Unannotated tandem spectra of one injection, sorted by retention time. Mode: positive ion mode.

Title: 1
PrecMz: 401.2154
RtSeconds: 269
m_z: [401.2180, 399.2004, 140.0798, 367.2184, 157.0816, 151.0372, 325.2518, 249.1378, 304.0784, 313.1374, 317.0803, 160.0997, 137.0622, 399.2387, 204.0783, 158.9208, 227.1218, 273.1411, 298.0970, 194.1206, 345.2379, 371.1075, 127.0799, 285.1280, 378.1262, 382.8431, 213.1125, 383.2599, 381.2715, 267.0962, 289.1041, 399.1711, 291.1382, 383.2108, 379.3589, 380.7664]
i: [1000, 262, 202, 202, 198, 186, 171, 167, 167, 167, 160, 156, 148, 137, 133, 125, 125, 125, 125, 122, 122, 122, 114, 114, 114, 114, 110, 110, 103, 99, 95, 91, 87, 87, 76, 76]

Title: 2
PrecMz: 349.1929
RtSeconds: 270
m_z: [349.1972, 333.2060, 347.1872, 347.1402, 99.0801, 298.9567, 307.2728, 333.1638, 235.1313, 167.0743, 231.0488, 213.0486, 125.0976, 312.2118, 121.0964, 227.0562, 281.1689, 251.1114, 245.0207, 263.1231, 226.0018, 333.2546, 251.2786, 344.8091, 188.2071, 286.0530, 293.0499, 311.1787, 331.1869, 223.1653, 204.0442, 309.8320, 346.2112, 346.9152]
i: [1000, 510, 479, 345, 299, 273, 273, 263, 258, 247, 247, 237, 232, 227, 217, 217, 217, 211, 206, 196, 180, 180, 170, 170, 144, 144, 139, 134, 134, 124, 119, 119, 88, 88]

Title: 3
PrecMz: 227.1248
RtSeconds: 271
m_z: [227.1261, 167.1492, 151.0057, 149.0602, 211.2024, 210.1538, 166.0522, 189.0137, 151.1066, 225.1413, 205.1006, 99.0803, 142.0800, 179.1395, 113.8557, 176.1604, 180.1665, 225.0785, 113.9746, 151.0521]
i: [1000, 330, 282, 245, 239, 234, 229, 223, 213, 213, 207, 197, 197, 176, 170, 170, 165, 165, 128, 53]

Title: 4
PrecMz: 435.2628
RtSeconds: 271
m_z: [435.2665, 433.2546, 401.2164, 433.2094, 303.0836, 181.0438, 184.0907, 210.0845, 227.1256, 319.1823, 365.1052, 376.1632, 321.1624, 393.9953, 106.9985, 415.2430, 261.1126, 345.1312, 363.2289, 157.0822, 330.1450, 233.1095, 417.2258, 353.1117, 379.2190, 428.0646, 247.1379, 319.1539, 213.1158, 279.1178, 403.2141, 155.0731, 426.5054, 231.1204, 295.8474, 361.0549]
i: [1000, 249, 150, 143, 139, 136, 124, 117, 115, 115, 115, 113, 110, 106, 103, 103, 101, 101, 101, 99, 99, 94, 94, 89, 89, 89, 85, 82, 80, 80, 80, 77, 77, 75, 75, 75]

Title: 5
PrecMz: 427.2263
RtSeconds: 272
m_z: [427.2312, 115.0566, 167.0679, 413.1563, 412.2242, 204.0815, 380.1343, 425.2593, 199.1557, 227.1288, 310.1549, 343.1486, 312.1033, 226.0920, 316.1459, 410.2183, 267.1227, 400.2979, 424.2437, 143.1068, 408.2133, 423.4446, 373.2776, 191.1073, 333.1717, 283.1457, 285.2192, 303.0144, 377.2457, 387.9820, 392.2714, 164.9717, 315.2618, 249.0565, 191.1982, 297.1601]
i: [1000, 125, 113, 109, 104, 102, 98, 98, 96, 94, 94, 94, 92, 90, 88, 88, 86, 86, 86, 84, 84, 84, 78, 76, 76, 74, 74, 74, 74, 72, 72, 70, 70, 68, 66, 64]

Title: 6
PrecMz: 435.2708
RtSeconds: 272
m_z: [435.2730, 433.2096, 433.2587, 382.4700, 401.2144, 184.1043, 415.2727, 119.0922, 213.0374, 361.1835, 335.1859, 330.0547, 213.1129, 304.9820, 182.8991, 319.1611, 315.1079, 324.0868, 249.1476, 346.2155, 399.0565, 429.8249, 195.0316, 245.1395, 317.1801, 365.2917, 225.0845, 261.1000, 151.0350, 341.2304, 185.1021, 215.0553, 217.0446, 276.2060, 181.0439, 251.1371]
i: [1000, 390, 365, 167, 155, 153, 150, 144, 144, 144, 138, 136, 133, 130, 124, 124, 121, 119, 116, 116, 116, 116, 113, 113, 113, 113, 110, 110, 107, 107, 102, 102, 102, 102, 96, 96]

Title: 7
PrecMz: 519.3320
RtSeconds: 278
m_z: [517.2658, 387.2015, 333.1674, 109.0836, 261.1079, 205.1260, 317.1086, 335.1613, 360.1472, 249.1535, 359.2224, 263.1296, 167.0692, 176.0783, 235.0916, 305.1344, 486.3290, 321.1941, 181.0516, 503.3340, 451.2698, 149.0576, 374.7396, 481.6701, 229.1574, 233.9730, 327.1066, 334.1454, 405.2303, 251.1335, 266.7385, 378.2384, 516.1749, 503.2715, 185.1154, 240.0737]
i: [1000, 941, 912, 868, 868, 780, 780, 780, 780, 765, 706, 677, 662, 662, 618, 618, 618, 603, 574, 574, 559, 544, 544, 544, 529, 529, 529, 529, 529, 515, 515, 515, 515, 500, 485, 485]

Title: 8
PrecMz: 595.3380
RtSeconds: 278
m_z: [595.3416, 593.3539, 593.3209, 504.8131, 579.3575, 487.2644, 580.2057, 323.8784, 482.0677, 496.2859, 455.2147, 149.0552, 313.1726, 469.2669, 417.1335, 122.0664, 360.1775, 421.2352, 479.2617, 377.2211, 345.8669, 575.3520, 386.1448, 367.1688, 372.1549, 337.1829, 361.1489, 409.2306, 575.2258, 592.7278, 181.0784, 387.1467, 452.2428, 295.1388, 477.2249, 537.1731]
i: [1000, 623, 408, 345, 309, 304, 293, 288, 283, 272, 267, 246, 246, 246, 241, 236, 236, 230, 230, 220, 215, 215, 209, 204, 204, 199, 194, 194, 194, 194, 188, 188, 188, 183, 183, 183]

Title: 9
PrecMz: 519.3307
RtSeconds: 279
m_z: [519.3304, 517.2786, 281.1088, 307.0981, 275.0893, 486.1310, 333.0981, 369.2461, 162.0699, 165.1068, 178.0591, 193.0792, 407.0228, 501.3050, 111.0840, 251.1680, 254.1417, 365.2412, 315.1655, 501.3351, 517.1714, 185.1395, 512.7498, 517.3113, 221.1330, 457.2378, 317.1402, 323.1514, 323.1908, 345.1821, 444.2446, 456.3403, 501.2706, 510.2875, 299.1457, 433.2554]
i: [1000, 532, 496, 496, 477, 459, 441, 431, 422, 422, 422, 422, 413, 413, 404, 394, 394, 394, 385, 385, 385, 376, 376, 367, 358, 358, 349, 349, 349, 349, 349, 349, 349, 349, 340, 340]

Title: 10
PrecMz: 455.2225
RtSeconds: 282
m_z: [455.2265, 419.2363, 452.2623, 383.1725, 313.1518, 453.2157, 267.1530, 429.1769, 437.2008, 247.1346, 271.0894, 273.1841, 401.3974, 450.9024, 290.7107, 301.7094, 309.1460, 423.2272, 115.1035, 145.1040, 261.1185, 453.2887, 139.0783, 249.8579, 285.1016, 297.0912, 409.2229, 414.1092, 211.0953, 257.1207, 280.1660, 335.1834, 438.2918, 447.1278, 265.0187, 209.1565]
i: [1000, 32, 32, 31, 30, 30, 28, 27, 24, 23, 23, 23, 22, 22, 22, 21, 21, 21, 20, 20, 20, 20, 20, 20, 20, 20, 20, 20, 19, 19, 19, 19, 19, 19, 19, 18]

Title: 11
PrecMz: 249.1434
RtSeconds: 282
m_z: [249.1462, 146.0165, 228.9167, 135.0532, 221.0979, 247.1315, 233.1550, 102.0581, 135.0079]
i: [1000, 491, 472, 463, 407, 407, 343, 324, 296]

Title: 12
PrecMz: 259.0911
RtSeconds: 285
m_z: [259.0941, 241.1175, 215.9727, 243.1709, 221.1335, 186.9453, 145.0514, 222.1232, 245.2111, 257.1975, 178.9131, 248.8335, 230.0625, 257.2549]
i: [1000, 324, 311, 284, 277, 243, 230, 223, 209, 203, 196, 155, 142, 115]

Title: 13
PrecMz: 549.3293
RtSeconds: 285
m_z: [533.3151, 265.1355, 546.5603, 255.1492, 419.7339, 372.7508, 547.2995, 320.1645, 401.2342, 191.0660, 349.1972, 340.6937, 365.2383, 361.0586, 450.2816, 547.3633, 137.0601, 167.1131, 152.0371, 263.1364, 277.2024, 390.2039, 207.1351, 531.3038, 469.0994, 354.0735, 389.1863, 394.2205, 543.2570, 254.9839, 299.1946, 534.3148, 185.0777, 309.1611, 375.1872, 378.1732]
i: [1000, 986, 986, 914, 914, 857, 857, 771, 771, 757, 743, 729, 714, 700, 700, 700, 686, 671, 657, 657, 657, 657, 643, 643, 628, 614, 614, 614, 614, 600, 600, 600, 585, 585, 585, 585]

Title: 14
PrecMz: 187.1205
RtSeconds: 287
m_z: [102.9668, 127.0934, 110.1004, 123.0756, 95.0856, 163.1156, 185.0422]
i: [1000, 908, 722, 703, 648, 537, 352]

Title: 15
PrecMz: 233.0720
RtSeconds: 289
m_z: [206.1706, 215.0433, 197.0125, 231.1018, 177.0886, 170.8462, 203.0759, 218.0570, 189.0545, 140.9953]
i: [1000, 1000, 849, 755, 698, 679, 661, 547, 528, 302]

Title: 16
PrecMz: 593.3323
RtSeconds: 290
m_z: [593.3343, 365.1385, 591.3300, 366.1350, 133.0883, 169.0870, 386.1761, 435.2342, 250.1661, 271.0858, 368.1419, 515.2863, 127.0754, 359.1017, 514.3831, 357.1432, 377.1786, 97.0383, 247.1281, 391.2105, 236.1334, 249.8137, 453.2494, 494.7131, 217.0824, 246.2185, 416.2704, 480.2253, 208.1041, 265.1383, 335.1904, 401.1937, 591.3737, 129.0665, 311.2033, 351.1840]
i: [1000, 800, 691, 664, 500, 482, 464, 464, 455, 455, 446, 427, 409, 409, 409, 400, 400, 391, 391, 391, 382, 382, 382, 382, 373, 373, 373, 373, 364, 364, 364, 364, 364, 345, 345, 345]

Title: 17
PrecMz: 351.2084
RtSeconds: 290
m_z: [349.1983, 313.1873, 140.8231, 232.1171, 173.9800, 238.1967, 301.1741, 342.6953, 189.1288, 349.1646, 286.2657, 311.1899, 343.7019, 219.0785, 221.8387, 251.1151, 143.0854, 165.0919, 207.1037, 224.1003, 235.1318, 317.1802, 112.1146, 187.0978, 183.1011, 249.1854, 129.0487, 318.2090, 253.1535, 204.0304, 249.1572, 263.0979, 161.1317, 279.8566, 193.1268, 329.1803]
i: [1000, 441, 374, 341, 296, 296, 290, 285, 279, 279, 268, 268, 268, 263, 257, 251, 246, 246, 246, 240, 240, 229, 212, 212, 196, 196, 184, 184, 179, 173, 173, 168, 162, 162, 156, 156]

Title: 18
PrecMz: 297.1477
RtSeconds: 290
m_z: [107.0505, 180.0224, 257.2556, 165.0894, 251.0899, 295.1918, 281.0599, 110.0589, 127.0779, 125.1312, 133.0632, 215.0816, 279.1977, 135.1237, 192.1461, 285.2328, 111.0823, 220.0429]
i: [1000, 302, 246, 235, 235, 224, 218, 212, 212, 201, 190, 173, 173, 168, 156, 140, 123, 67]

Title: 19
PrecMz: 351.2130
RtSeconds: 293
m_z: [351.2159, 349.2009, 209.1221, 331.1909, 236.1643, 288.1780, 139.1112, 197.0854, 292.1378, 215.0523, 219.1019, 237.0705, 313.2541, 109.0713, 171.0338, 222.0816, 277.1162, 293.1797, 280.1028, 137.0554, 349.1658, 265.1452, 305.1765, 189.1283, 335.1726, 160.0848, 199.1697, 277.2223, 133.1022, 249.1381, 264.2967, 275.9942]
i: [1000, 262, 239, 197, 180, 171, 161, 154, 151, 144, 144, 138, 134, 131, 131, 131, 131, 125, 121, 118, 118, 115, 115, 102, 98, 95, 92, 92, 89, 62, 59, 43]

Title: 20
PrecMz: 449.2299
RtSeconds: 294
m_z: [447.2382, 447.2761, 382.3959, 182.0682, 246.2219, 348.1066, 267.8224, 327.1034, 123.0824, 249.1444, 394.7264, 191.0961, 279.1842, 383.2487, 411.2266, 246.1532, 369.1513, 406.4778, 446.2278, 99.0069, 364.2082, 386.2900, 333.1933, 347.1233, 393.2331, 433.2605, 447.1617, 429.2183, 296.1281, 209.1221, 251.1622, 277.0765, 323.1772, 432.1716, 223.0793, 269.0876]
i: [1000, 776, 711, 684, 684, 645, 632, 619, 592, 579, 579, 566, 566, 540, 540, 526, 526, 526, 526, 513, 487, 474, 460, 447, 447, 447, 408, 395, 381, 368, 368, 368, 368, 368, 355, 342]

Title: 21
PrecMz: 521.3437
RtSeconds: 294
m_z: [519.3316, 521.3448, 519.2927, 189.1232, 135.0589, 353.1678, 491.6992, 211.1445, 251.1748, 510.5180, 440.2651, 318.1874, 369.2622, 507.4825, 418.2875, 441.2429, 485.2987, 357.0872, 489.3409, 135.0843, 463.1908, 249.1413, 226.7687, 319.2356, 459.2626, 502.2436, 136.1226, 245.1550, 313.1554, 363.2144, 336.1499, 405.1827, 501.2715, 179.1021, 261.1192, 389.2334]
i: [1000, 1000, 573, 385, 302, 297, 292, 286, 276, 276, 266, 260, 260, 245, 240, 240, 240, 234, 229, 224, 224, 219, 208, 208, 208, 208, 203, 203, 203, 203, 198, 198, 198, 193, 193, 193]

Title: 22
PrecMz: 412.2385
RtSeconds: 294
m_z: [293.2070, 387.1355, 212.1464, 399.1120, 212.0768, 410.2872, 223.1061, 153.0892, 295.1973, 350.8786, 344.1298, 259.1354, 410.2493, 104.0584, 203.1300, 396.2503, 401.6768, 409.2518, 376.2249, 392.2431, 136.9343, 187.1140, 205.9081, 233.1156, 357.2414, 402.7106, 211.1445, 348.3778, 409.2110, 261.1096, 395.2565, 287.1754, 397.2299, 335.1180, 364.9872, 369.1207]
i: [1000, 853, 809, 809, 780, 765, 750, 721, 721, 706, 662, 647, 633, 603, 603, 603, 603, 603, 588, 588, 574, 574, 574, 574, 574, 574, 559, 559, 559, 544, 544, 530, 515, 485, 485, 485]

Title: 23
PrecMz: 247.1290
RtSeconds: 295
m_z: [247.1307, 112.0914, 135.0497, 232.1291, 128.1459, 228.0925, 245.1395, 189.0822, 245.1084, 137.0881, 146.0142, 148.9922, 136.0623, 207.0349]
i: [1000, 217, 182, 171, 156, 145, 129, 110, 103, 99, 46, 46, 34, 34]

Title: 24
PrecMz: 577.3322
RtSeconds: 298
m_z: [577.3305, 337.1138, 261.1191, 359.2190, 273.9578, 145.0945, 281.1797, 105.0709, 511.1926, 217.0386, 278.7653, 213.1593, 255.1395, 575.3204, 430.2951, 535.3438, 193.1155, 375.2372, 560.3141, 331.1962, 467.1700, 308.1041, 363.2060, 466.8388, 491.2270, 339.1230, 416.2099, 465.1632, 315.2050, 378.2349, 391.2148, 463.2721, 517.2766, 309.1915, 381.1047, 288.1678]
i: [1000, 875, 792, 764, 750, 708, 681, 625, 625, 611, 597, 583, 583, 583, 569, 569, 556, 556, 556, 528, 528, 514, 514, 514, 514, 500, 500, 500, 486, 486, 486, 486, 486, 472, 472, 458]

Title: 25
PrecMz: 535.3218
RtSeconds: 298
m_z: [535.3197, 533.3073, 205.1233, 176.1128, 389.2293, 494.7800, 492.2112, 209.1422, 517.2941, 191.1017, 231.1323, 195.1204, 94.9732, 433.2314, 455.2364, 470.1991, 509.7446, 125.0999, 293.1422, 355.1050, 161.0911, 204.1468, 515.3229, 433.1776, 502.1341, 244.0748, 269.1300, 109.1024, 245.0459, 373.2318, 245.1362, 280.8494, 517.2404, 403.2299, 299.0155, 533.3793]
i: [1000, 796, 415, 388, 381, 374, 361, 354, 354, 326, 326, 320, 313, 313, 313, 313, 313, 306, 306, 306, 299, 292, 292, 286, 286, 279, 279, 272, 272, 272, 265, 265, 265, 259, 252, 252]

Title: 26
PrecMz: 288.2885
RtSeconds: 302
m_z: [288.2894, 193.1729, 255.1228, 273.2194, 106.0880, 199.9734, 231.0953, 181.8555, 253.1714, 120.0667, 271.1830, 286.2673, 286.2947, 284.3314, 171.0280, 276.2512, 123.0753, 228.0465, 210.1126]
i: [1000, 104, 103, 95, 81, 81, 79, 68, 68, 63, 61, 61, 59, 54, 50, 43, 41, 34, 31]

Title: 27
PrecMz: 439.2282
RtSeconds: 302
m_z: [439.2256, 437.2505, 436.2770, 325.2690, 419.2431, 147.0520, 179.1068, 219.0687, 338.8507, 424.6725, 171.1347, 184.0684, 423.2668, 383.0993, 266.1141, 283.7276, 325.2438, 271.1704, 309.2570, 403.2285, 423.2259, 358.7766, 396.9702, 437.2829, 244.0771, 435.0671, 330.2595]
i: [1000, 373, 305, 215, 215, 193, 189, 180, 176, 176, 172, 172, 167, 150, 146, 146, 142, 137, 137, 137, 137, 133, 133, 116, 112, 112, 94]

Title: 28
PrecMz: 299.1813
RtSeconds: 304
m_z: [299.1810, 240.2316, 149.9069, 155.1399, 193.0380, 148.0025, 124.1201, 241.1328, 186.8308, 134.9223, 276.2454, 189.0820, 257.2579, 241.2253]
i: [1000, 223, 137, 134, 129, 123, 117, 111, 106, 103, 103, 89, 86, 83]

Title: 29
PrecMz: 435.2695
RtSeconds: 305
m_z: [435.2705, 433.2522, 417.2556, 416.6687, 395.7668, 433.7326, 237.1378, 319.1749, 208.2594, 227.1284, 184.0798, 410.0688, 310.6736, 415.2735, 218.7572, 365.1391, 433.6995, 237.1041, 133.9854, 225.1470, 244.1680, 377.4069, 401.2458, 162.8286, 379.0714, 420.2760, 429.2634, 249.1568, 282.0179, 377.2291, 399.2827, 381.4544, 397.2431, 419.2973, 302.8720, 415.1952]
i: [1000, 252, 177, 171, 121, 117, 110, 108, 106, 106, 103, 103, 101, 101, 99, 99, 94, 90, 88, 88, 88, 85, 83, 81, 81, 81, 81, 79, 79, 74, 74, 72, 72, 72, 70, 70]

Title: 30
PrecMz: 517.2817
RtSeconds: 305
m_z: [517.2745, 515.2956, 499.3103, 263.1188, 515.2635, 135.9879, 124.0846, 471.1662, 514.2480, 406.1846, 436.7056, 291.1384, 507.9890, 514.7717, 232.1288, 261.1293, 253.1500, 446.9888, 245.1299, 294.8005, 373.2349, 498.1813, 250.1159, 284.0605, 385.2226, 501.2200, 325.2021, 443.3480, 474.9800, 475.3922, 317.2258, 363.2040, 503.3254, 417.7012, 479.2535, 441.2885]
i: [1000, 916, 542, 423, 387, 366, 359, 359, 359, 352, 345, 338, 338, 338, 331, 331, 324, 324, 310, 310, 310, 303, 296, 296, 296, 296, 289, 282, 282, 275, 268, 268, 268, 260, 260, 253]

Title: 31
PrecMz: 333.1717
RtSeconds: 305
m_z: [331.1816, 232.1015, 131.0026, 263.1556, 327.0564, 159.1191, 313.2252, 322.1770, 187.0431, 280.2292, 326.2686, 185.1182, 160.1325, 191.9335, 247.9393, 313.8036]
i: [1000, 865, 763, 763, 661, 644, 628, 628, 593, 543, 543, 475, 441, 390, 254, 237]

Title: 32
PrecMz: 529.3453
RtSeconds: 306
m_z: [529.3494, 511.2821, 527.3239, 359.7093, 447.2159, 326.0994, 383.1275, 475.1619, 509.7037, 162.0650, 513.2822, 381.2559, 291.2027, 383.0963, 425.2028, 401.2137, 525.3285, 527.2513, 269.1428, 195.1007, 419.3052, 474.3553, 109.0652, 368.0923, 265.1870, 333.1638, 370.0692, 379.2223, 415.2355, 323.1768, 435.2425, 150.8905, 167.2184, 191.1015, 417.2333, 325.1369]
i: [1000, 344, 344, 337, 331, 319, 306, 306, 288, 281, 269, 256, 250, 250, 250, 244, 244, 244, 231, 225, 225, 225, 219, 219, 213, 213, 206, 200, 200, 194, 188, 169, 169, 169, 169, 162]

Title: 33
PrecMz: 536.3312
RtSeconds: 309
m_z: [534.3178, 533.3202, 536.3238, 131.0914, 477.1902, 181.0838, 117.0677, 191.0988, 217.1264, 282.1448, 329.1436, 183.0846, 417.2496, 179.0060, 104.1024, 171.1039, 164.0269, 333.1638, 379.2245, 467.3245, 480.1556, 184.0743, 490.8119, 192.1071, 499.3278, 185.0666, 457.3149, 519.3280, 523.1776, 207.0947, 238.0826, 204.8354, 403.2255, 293.1794, 389.1982, 349.2360]
i: [1000, 851, 798, 638, 606, 553, 543, 543, 521, 521, 521, 500, 500, 490, 468, 468, 458, 458, 458, 458, 436, 426, 415, 404, 404, 394, 394, 394, 394, 383, 383, 372, 372, 362, 362, 351]

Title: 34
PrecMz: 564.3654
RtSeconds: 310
m_z: [564.3636, 264.0829, 307.1787, 562.3320, 301.0457, 249.1127, 296.6966, 413.1535, 562.2773, 400.2177, 409.2508, 227.1402, 524.2388, 381.1472, 371.1471, 415.2437, 561.2443, 496.3613, 245.1329, 561.3282, 163.1080, 305.2318, 323.1732, 515.2953, 545.3469, 335.2391, 355.2125, 390.2545, 425.2397, 197.1215, 323.0874, 343.2328, 209.1189, 365.1769, 323.1410, 337.1756]
i: [1000, 670, 553, 553, 543, 532, 521, 521, 521, 500, 500, 489, 489, 479, 468, 468, 468, 458, 447, 436, 425, 425, 425, 415, 394, 383, 383, 362, 362, 351, 351, 351, 340, 340, 330, 330]

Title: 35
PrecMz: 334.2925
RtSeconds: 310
m_z: [316.2854, 334.2924, 317.2823, 298.2789, 332.3328, 184.2095, 251.2509, 332.3074, 214.9005, 289.1349, 295.1391, 225.2397, 254.2502, 332.1805, 276.1463, 316.1493, 315.1804, 317.2402, 122.0314, 233.1247, 235.2354, 304.6761, 125.9161, 176.8558, 267.0575, 264.3097, 297.9290, 299.2806, 209.0386, 240.9475, 219.0666, 265.1678, 273.1711, 102.0541, 139.8869, 247.1629]
i: [1000, 740, 233, 212, 174, 167, 167, 167, 163, 160, 160, 156, 156, 156, 153, 149, 146, 142, 139, 139, 139, 139, 135, 135, 135, 132, 132, 132, 128, 128, 125, 125, 125, 122, 122, 122]

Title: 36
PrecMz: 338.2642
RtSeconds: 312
m_z: [338.2627, 194.1571, 168.8338, 257.1115, 313.1697, 311.1197, 312.1843, 295.1949, 198.8666, 320.1825, 106.0782, 163.8540, 279.1246, 241.0682, 209.1222, 336.2596, 224.1301, 303.3091, 93.9346, 309.1534, 180.1452, 247.9272, 196.8788, 225.1115, 169.1080]
i: [1000, 594, 571, 527, 517, 506, 484, 473, 450, 450, 407, 396, 396, 385, 374, 363, 352, 352, 341, 341, 330, 330, 275, 253, 132]

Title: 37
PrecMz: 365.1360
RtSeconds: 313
m_z: [365.1337, 363.1761, 352.2411, 221.1189, 213.9478, 315.1065, 333.1828, 222.9429, 247.1225, 115.8522, 345.1611, 307.2143, 345.2461, 363.2505, 307.6679, 148.1142, 262.1529, 288.2729, 347.1718, 125.1023, 315.1913, 167.0695, 269.2055, 175.0449, 315.7534, 247.0912, 244.1062, 293.1289, 346.2046, 251.1215, 363.2183, 227.9604, 277.0701, 305.0899, 126.9210, 295.0881]
i: [1000, 108, 102, 97, 95, 85, 85, 84, 84, 80, 80, 75, 75, 72, 69, 67, 67, 67, 67, 66, 64, 61, 61, 59, 59, 57, 54, 54, 54, 52, 52, 51, 49, 49, 39, 38]

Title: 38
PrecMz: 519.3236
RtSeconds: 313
m_z: [517.3159, 310.2533, 304.6764, 513.8157, 326.9993, 372.1904, 396.1833, 243.1649, 370.1389, 141.0713, 181.0842, 292.1858, 392.2238, 76.0023, 135.1215, 317.1767, 501.3546, 517.2320, 289.1319, 359.1818, 403.2304, 264.0900, 360.1896, 473.2560, 185.0914, 213.1624, 375.1982, 399.1760, 466.2978, 483.2753, 516.3588, 517.2811, 215.1722, 265.1422, 313.1417, 305.0934]
i: [1000, 522, 463, 382, 375, 346, 338, 331, 316, 309, 309, 309, 309, 294, 294, 294, 294, 294, 287, 287, 287, 279, 279, 265, 257, 257, 257, 257, 257, 257, 257, 257, 250, 250, 243, 235]

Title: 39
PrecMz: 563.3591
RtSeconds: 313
m_z: [337.1194, 561.2785, 158.0492, 173.1253, 560.3218, 563.3576, 298.0461, 486.3214, 546.4021, 177.0546, 377.2297, 461.2828, 505.3511, 264.2064, 371.1663, 421.2566, 404.2502, 335.1438, 207.1009, 319.1755, 399.4902, 317.2370, 529.3472, 547.3365, 211.1361, 368.0588, 502.8307, 295.0916, 314.1039, 431.2334, 463.2898, 170.1086, 318.8769, 536.8007, 275.1552, 449.2268]
i: [1000, 861, 831, 769, 754, 738, 692, 692, 692, 677, 677, 677, 677, 662, 662, 662, 615, 584, 569, 569, 569, 554, 554, 539, 523, 523, 523, 508, 508, 508, 508, 492, 492, 492, 477, 477]

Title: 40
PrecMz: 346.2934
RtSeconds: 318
m_z: [346.2966, 227.2030, 165.0766, 311.1302, 283.0855, 305.1942, 310.0849, 281.1666, 163.0778, 310.0148, 146.0768, 93.9596, 164.0706, 326.2510, 344.2722, 332.7541, 143.0711, 226.9248, 264.1869, 176.8242, 228.2008, 239.1930, 108.9612]
i: [1000, 361, 208, 186, 157, 150, 150, 146, 142, 142, 131, 128, 128, 128, 124, 117, 113, 106, 102, 91, 62, 55, 40]

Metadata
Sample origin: Homo sapiens
Mass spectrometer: maXis
Preparation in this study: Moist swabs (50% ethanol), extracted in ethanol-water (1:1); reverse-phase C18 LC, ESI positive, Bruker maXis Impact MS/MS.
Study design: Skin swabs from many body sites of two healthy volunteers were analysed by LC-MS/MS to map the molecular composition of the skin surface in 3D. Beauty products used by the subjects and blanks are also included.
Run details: material: skin swab; extract: ethanol-water (1:1); method: electrospray ionization (positive), C18 reverse phase, maXis Impact; clinical group: healthy
Study: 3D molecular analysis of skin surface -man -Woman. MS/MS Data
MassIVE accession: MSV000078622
